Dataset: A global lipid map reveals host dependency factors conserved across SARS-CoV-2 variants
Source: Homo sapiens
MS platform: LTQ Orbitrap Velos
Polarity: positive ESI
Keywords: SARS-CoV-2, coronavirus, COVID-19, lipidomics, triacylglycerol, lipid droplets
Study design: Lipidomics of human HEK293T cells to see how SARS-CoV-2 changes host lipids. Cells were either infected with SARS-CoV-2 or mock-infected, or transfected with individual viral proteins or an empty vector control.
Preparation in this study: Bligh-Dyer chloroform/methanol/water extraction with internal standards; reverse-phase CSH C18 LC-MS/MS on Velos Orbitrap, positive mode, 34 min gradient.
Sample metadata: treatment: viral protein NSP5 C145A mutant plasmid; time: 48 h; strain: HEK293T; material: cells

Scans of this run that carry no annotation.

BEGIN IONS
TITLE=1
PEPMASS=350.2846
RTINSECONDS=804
350.285 999
171.120 40
218.157 6
END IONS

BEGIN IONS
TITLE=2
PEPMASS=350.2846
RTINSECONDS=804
171.128 999
218.248 627
251.257 382
331.320 265
332.328 196
293.311 168
237.168 165
307.302 128
209.187 114
265.325 97
280.310 93
279.248 91
336.220 82
149.190 81
115.148 70
143.108 70
247.281 67
322.296 63
196.239 60
165.200 47
308.124 46
262.327 45
195.211 44
291.335 42
225.253 41
235.186 40
170.220 40
240.185 38
111.068 37
211.203 35
81.104 33
254.178 33
223.272 30
234.266 30
178.209 30
171.810 29
END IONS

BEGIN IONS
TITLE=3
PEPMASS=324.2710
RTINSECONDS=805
324.269 999
324.324 367
323.256 101
324.176 53
324.238 27
324.093 19
323.165 9
324.213 8
END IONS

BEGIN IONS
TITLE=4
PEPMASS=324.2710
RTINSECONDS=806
307.285 999
306.201 998
200.168 710
309.224 640
267.238 413
242.241 395
199.129 341
314.865 314
239.157 296
254.185 283
236.104 276
171.128 247
247.925 210
213.252 208
308.344 206
305.198 202
262.242 200
227.170 199
310.194 187
296.214 184
321.288 184
268.157 182
137.112 168
135.106 158
185.229 155
210.074 153
255.309 151
214.189 149
240.170 132
172.135 128
198.193 124
282.293 115
295.119 114
247.274 107
131.022 99
170.099 94
END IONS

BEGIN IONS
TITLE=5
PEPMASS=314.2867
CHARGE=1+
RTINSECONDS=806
314.285 999
313.330 525
313.275 216
314.192 137
314.333 95
314.100 27
314.255 17
313.183 17
314.017 14
314.158 8
313.105 7
END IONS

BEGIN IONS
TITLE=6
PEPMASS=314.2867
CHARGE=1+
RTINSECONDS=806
239.262 999
201.068 818
229.241 761
257.316 590
285.244 455
216.201 431
110.140 396
173.184 388
210.141 325
178.218 322
202.205 287
206.251 280
243.221 266
215.217 240
300.308 232
133.117 185
188.183 183
230.074 180
145.071 178
212.250 172
302.186 162
225.170 161
185.156 160
214.253 157
144.129 156
189.092 141
307.139 138
164.030 134
166.173 133
147.170 127
297.253 116
END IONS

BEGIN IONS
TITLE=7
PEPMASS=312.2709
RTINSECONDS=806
227.212 999
294.344 437
185.214 425
173.198 380
293.248 319
149.143 277
276.329 240
241.234 231
157.151 220
270.223 214
237.285 208
283.296 183
83.094 180
228.206 168
145.011 148
277.324 145
81.107 144
229.239 135
236.241 131
164.123 126
203.242 123
243.241 118
95.094 117
204.997 109
141.072 105
214.252 105
216.266 80
215.209 69
88.090 68
85.109 67
END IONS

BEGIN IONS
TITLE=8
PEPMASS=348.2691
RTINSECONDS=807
348.269 999
292.206 5
END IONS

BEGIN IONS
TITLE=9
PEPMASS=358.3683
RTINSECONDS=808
358.368 999
357.356 327
358.255 175
357.319 42
358.324 30
357.241 24
358.302 18
358.219 8
END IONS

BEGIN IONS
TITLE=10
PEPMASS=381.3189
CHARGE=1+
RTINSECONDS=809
363.383 999
331.384 587
362.416 288
123.078 176
95.103 126
137.154 119
97.071 106
163.196 105
311.323 105
81.082 105
243.259 100
191.171 91
225.253 90
285.292 86
177.194 85
339.361 85
151.120 83
325.360 81
257.288 78
205.228 72
229.241 68
297.313 63
364.227 61
269.340 59
207.198 59
323.393 58
203.052 57
299.353 52
199.244 48
175.205 47
253.210 46
185.225 43
349.302 42
183.115 42
247.268 42
END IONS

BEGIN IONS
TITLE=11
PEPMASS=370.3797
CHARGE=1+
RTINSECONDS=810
352.407 999
353.359 559
288.311 537
227.220 416
319.217 216
351.374 196
314.304 183
274.264 178
260.289 144
95.124 121
360.083 95
313.362 92
334.355 87
247.273 77
309.324 76
254.311 74
273.339 67
246.223 65
123.135 60
164.172 59
161.140 58
203.229 58
341.365 58
202.043 54
338.343 53
222.208 50
362.193 49
230.209 47
354.817 45
197.176 41
131.059 41
179.166 39
208.248 38
229.170 37
252.306 37
END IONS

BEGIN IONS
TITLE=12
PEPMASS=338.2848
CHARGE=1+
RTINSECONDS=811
321.331 999
303.286 489
256.278 343
282.272 75
184.160 64
240.242 63
123.151 50
149.128 43
169.970 43
135.179 35
153.192 35
125.142 31
198.137 28
223.283 24
151.180 23
226.104 22
142.127 22
163.194 21
213.158 21
127.953 18
137.061 17
251.218 15
219.244 14
83.062 13
209.169 13
109.117 12
281.348 12
221.277 11
END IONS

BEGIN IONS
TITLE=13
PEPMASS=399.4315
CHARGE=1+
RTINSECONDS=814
381.329 999
299.147 570
301.299 202
343.385 166
339.396 156
382.307 152
315.316 107
357.329 107
329.403 106
363.361 103
255.173 101
287.248 99
111.122 65
289.271 62
199.077 61
163.171 58
311.259 55
313.372 55
205.217 53
317.378 53
177.224 50
275.304 49
259.305 48
296.318 48
263.318 46
371.311 46
257.181 45
261.170 45
123.074 44
353.438 44
273.268 43
231.246 43
137.123 41
165.201 40
129.099 38
116.142 37
END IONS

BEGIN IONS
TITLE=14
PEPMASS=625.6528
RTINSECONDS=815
109.102 999
210.184 636
607.480 594
419.999 566
303.234 565
588.278 555
258.915 545
473.246 527
204.031 523
505.996 508
102.914 503
136.913 486
94.051 467
100.084 463
END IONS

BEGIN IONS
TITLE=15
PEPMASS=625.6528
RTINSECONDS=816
607.486 999
313.358 595
312.348 249
314.355 234
567.463 216
608.444 130
589.463 125
579.513 117
565.535 94
527.491 72
543.108 65
593.541 59
583.492 53
458.371 52
538.480 50
513.444 49
564.874 45
339.306 45
521.518 44
519.414 44
427.371 42
581.684 38
456.444 38
523.483 36
464.095 36
524.630 32
342.207 32
549.508 32
495.470 31
561.665 31
499.670 30
497.605 30
341.362 30
493.309 30
537.530 30
555.413 28
END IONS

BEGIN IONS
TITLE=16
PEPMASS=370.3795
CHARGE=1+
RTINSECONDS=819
352.298 999
97.101 660
123.117 510
300.175 445
95.086 422
314.191 392
274.159 328
328.206 266
111.117 259
END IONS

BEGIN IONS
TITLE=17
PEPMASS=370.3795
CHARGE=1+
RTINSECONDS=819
353.329 999
227.172 964
352.432 949
328.297 320
274.203 279
351.766 224
246.200 166
329.242 161
286.183 146
314.296 136
327.369 131
359.978 121
87.077 119
342.357 119
260.164 113
112.135 110
300.341 108
222.140 106
310.377 104
284.296 103
115.036 90
241.179 87
324.673 70
81.009 70
83.019 69
271.331 66
232.199 64
125.112 62
101.099 62
171.074 62
161.042 61
95.128 60
213.179 58
308.126 55
332.267 54
288.344 52
END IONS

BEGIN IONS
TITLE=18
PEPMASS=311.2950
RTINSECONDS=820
148.976 999
97.105 707
142.189 513
109.124 446
247.294 338
185.122 295
296.285 285
297.335 259
128.152 254
93.121 254
125.130 246
219.250 235
139.183 229
295.330 218
138.069 202
213.251 168
112.139 143
87.018 136
165.205 125
163.180 98
275.292 95
241.282 90
156.199 60
END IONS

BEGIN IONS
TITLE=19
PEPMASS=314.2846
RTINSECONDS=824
314.285 999
313.330 624
313.278 148
314.192 117
314.333 99
314.098 31
313.303 29
314.259 22
314.160 19
313.185 15
314.017 13
313.107 6
END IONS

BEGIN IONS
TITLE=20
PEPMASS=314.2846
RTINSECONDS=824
240.276 999
258.297 782
257.308 733
268.323 605
303.116 478
254.229 403
187.205 376
286.313 333
173.184 319
81.094 257
138.182 225
168.180 193
271.181 189
188.105 189
194.187 183
200.231 178
83.104 171
272.259 166
107.996 164
146.159 164
216.111 149
236.107 145
85.102 137
309.155 125
89.946 123
137.161 118
159.132 100
183.194 98
109.092 92
132.156 81
305.067 78
96.117 78
97.059 76
222.265 72
278.068 72
149.064 72
END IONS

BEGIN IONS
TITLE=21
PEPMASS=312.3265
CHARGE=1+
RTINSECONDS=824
312.327 999
235.112 5
END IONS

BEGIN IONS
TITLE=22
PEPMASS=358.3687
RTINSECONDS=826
358.368 999
357.356 358
358.255 191
357.317 45
358.323 33
357.244 28
358.436 10
357.389 5
END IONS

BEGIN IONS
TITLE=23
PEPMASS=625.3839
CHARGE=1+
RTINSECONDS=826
180.138 999
198.149 940
135.118 654
402.175 637
545.217 629
560.677 625
191.031 587
266.859 572
158.900 572
248.285 539
102.128 523
95.086 522
527.430 517
177.129 504
102.043 500
477.675 497
124.958 490
95.859 487
END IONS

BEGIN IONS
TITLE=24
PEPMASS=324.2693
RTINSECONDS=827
306.262 999
225.257 694
239.135 666
307.162 508
254.240 443
212.093 406
228.222 372
266.228 363
263.292 354
253.259 350
278.327 345
227.256 316
305.248 297
226.253 294
312.175 265
242.281 263
295.364 231
318.074 218
282.273 217
310.318 216
200.174 215
211.140 214
185.182 207
264.314 191
241.204 187
123.024 180
268.073 171
199.224 170
309.258 161
197.145 150
169.099 139
145.170 132
265.301 123
252.180 112
156.935 110
276.208 104
END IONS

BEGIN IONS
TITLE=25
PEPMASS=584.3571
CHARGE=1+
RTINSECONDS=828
566.507 999
565.492 655
567.496 422
406.223 160
385.331 119
548.623 114
417.348 111
526.438 105
549.486 86
399.336 82
497.470 74
169.100 71
556.118 68
538.143 67
552.482 64
523.540 62
525.728 56
524.886 56
501.355 54
452.448 54
384.349 49
379.445 42
472.563 41
433.291 41
368.301 38
323.353 37
375.299 37
371.244 36
395.763 35
553.394 35
496.480 35
401.310 35
262.069 35
275.336 34
441.378 32
539.117 32
END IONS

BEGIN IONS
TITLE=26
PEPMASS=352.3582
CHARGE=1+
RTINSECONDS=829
352.358 999
270.280 283
END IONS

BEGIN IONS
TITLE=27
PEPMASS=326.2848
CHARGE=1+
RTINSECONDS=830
241.243 999
256.290 361
317.262 328
105.142 286
307.310 280
183.139 253
224.226 194
226.233 174
253.180 170
308.356 144
144.144 135
160.139 115
227.202 108
292.339 106
229.270 106
199.252 100
185.072 96
268.326 93
169.085 92
189.055 88
318.160 84
263.261 80
216.226 78
291.277 69
284.319 67
215.222 60
95.096 59
251.073 52
89.056 51
283.242 50
320.156 49
288.140 49
312.104 47
148.178 43
174.122 38
147.089 36
END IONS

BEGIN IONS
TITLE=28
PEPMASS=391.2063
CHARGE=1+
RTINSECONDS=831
313.178 999
314.191 342
374.412 81
373.309 50
105.125 39
235.181 36
285.161 31
342.407 23
335.338 14
247.247 14
349.365 11
168.094 11
191.150 11
203.241 10
END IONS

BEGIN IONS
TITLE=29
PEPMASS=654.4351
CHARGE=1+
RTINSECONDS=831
636.544 999
493.374 931
635.535 891
637.520 634
596.488 432
492.554 289
567.551 223
406.164 198
608.500 179
595.506 167
569.533 158
594.630 147
607.588 122
553.441 121
621.523 118
622.593 113
487.316 112
619.666 104
593.650 102
552.497 98
184.197 94
618.620 89
456.375 88
486.365 87
571.576 86
549.471 86
367.326 84
485.257 84
565.658 82
491.351 81
580.471 74
522.505 69
578.613 64
371.302 64
355.381 64
554.475 62
END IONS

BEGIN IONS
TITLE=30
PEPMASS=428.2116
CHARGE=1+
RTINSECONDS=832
428.212 999
413.188 744
337.157 208
167.994 32
351.173 12
323.142 9
410.290 9
123.117 9
END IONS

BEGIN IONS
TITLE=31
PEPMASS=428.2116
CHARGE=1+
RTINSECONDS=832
413.207 999
337.143 644
411.323 322
409.360 297
410.410 193
357.294 80
414.163 49
343.280 49
261.293 37
167.971 37
329.267 36
271.308 35
372.317 35
358.356 32
371.278 31
344.386 27
386.357 26
269.281 26
400.357 25
273.254 25
396.422 24
287.245 23
123.099 23
311.156 22
315.347 22
332.325 22
289.251 22
391.382 22
298.295 21
339.230 19
345.263 19
369.439 18
274.241 18
301.264 18
219.273 18
330.298 17
END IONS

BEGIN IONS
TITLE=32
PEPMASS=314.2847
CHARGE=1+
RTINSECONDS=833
314.285 999
236.116 34
235.112 28
105.070 7
END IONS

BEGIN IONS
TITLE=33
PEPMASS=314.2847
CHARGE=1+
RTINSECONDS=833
236.100 999
257.265 692
296.263 480
173.158 377
235.142 346
307.036 299
243.266 195
109.038 185
305.163 181
159.135 175
308.108 149
204.218 137
244.284 136
174.224 133
303.165 127
122.063 123
105.057 111
297.251 111
138.090 103
83.058 101
300.306 91
256.274 84
222.099 76
208.212 76
214.217 71
237.119 71
147.168 63
98.090 59
109.979 56
123.096 54
184.171 52
126.112 50
131.960 46
271.249 40
111.052 36
279.734 34
END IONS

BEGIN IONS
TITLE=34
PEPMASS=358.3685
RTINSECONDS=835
358.368 999
357.356 357
358.254 195
357.317 32
358.325 28
357.243 24
358.433 13
358.073 6
END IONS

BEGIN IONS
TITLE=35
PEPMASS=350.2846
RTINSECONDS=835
350.285 999
171.120 21
END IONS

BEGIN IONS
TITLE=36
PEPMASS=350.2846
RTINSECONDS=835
171.147 999
218.227 998
293.167 341
332.405 304
237.100 289
308.238 250
294.243 212
279.160 211
307.377 183
239.197 177
225.133 164
238.281 155
226.209 154
223.194 143
267.304 134
209.249 121
252.185 121
211.044 110
172.173 94
268.286 89
195.232 87
224.177 82
251.147 67
230.274 64
290.691 64
246.282 56
163.204 50
233.128 47
146.024 47
109.030 46
170.063 45
240.222 44
314.319 43
187.193 40
173.151 38
123.100 37
END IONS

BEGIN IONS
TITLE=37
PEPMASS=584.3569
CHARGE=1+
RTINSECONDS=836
212.163 999
566.456 758
385.328 502
565.449 317
288.833 308
426.488 296
338.877 287
223.852 280
269.976 272
318.227 257
272.080 257
247.017 253
425.022 253
338.661 251
163.992 245
144.908 229
96.895 221
173.092 215
END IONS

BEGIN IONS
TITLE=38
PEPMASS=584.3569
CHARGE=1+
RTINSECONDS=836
566.517 999
567.512 692
565.557 523
538.568 140
548.681 133
212.210 127
497.516 115
417.359 111
406.458 107
526.578 106
524.710 101
385.339 82
485.517 82
540.470 77
405.346 69
532.696 65
547.798 62
438.482 57
354.268 56
168.169 52
329.373 52
481.489 50
510.447 50
549.562 49
241.146 49
311.375 47
423.390 46
371.400 44
424.513 42
463.194 41
556.639 41
472.579 40
508.468 40
471.428 40
407.385 39
165.101 39
END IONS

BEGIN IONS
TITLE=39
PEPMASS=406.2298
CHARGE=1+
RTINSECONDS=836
391.206 999
301.159 147
313.159 58
406.224 51
223.112 35
328.181 26
327.175 26
END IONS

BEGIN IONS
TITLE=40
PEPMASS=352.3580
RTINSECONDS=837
352.357 999
270.280 99
END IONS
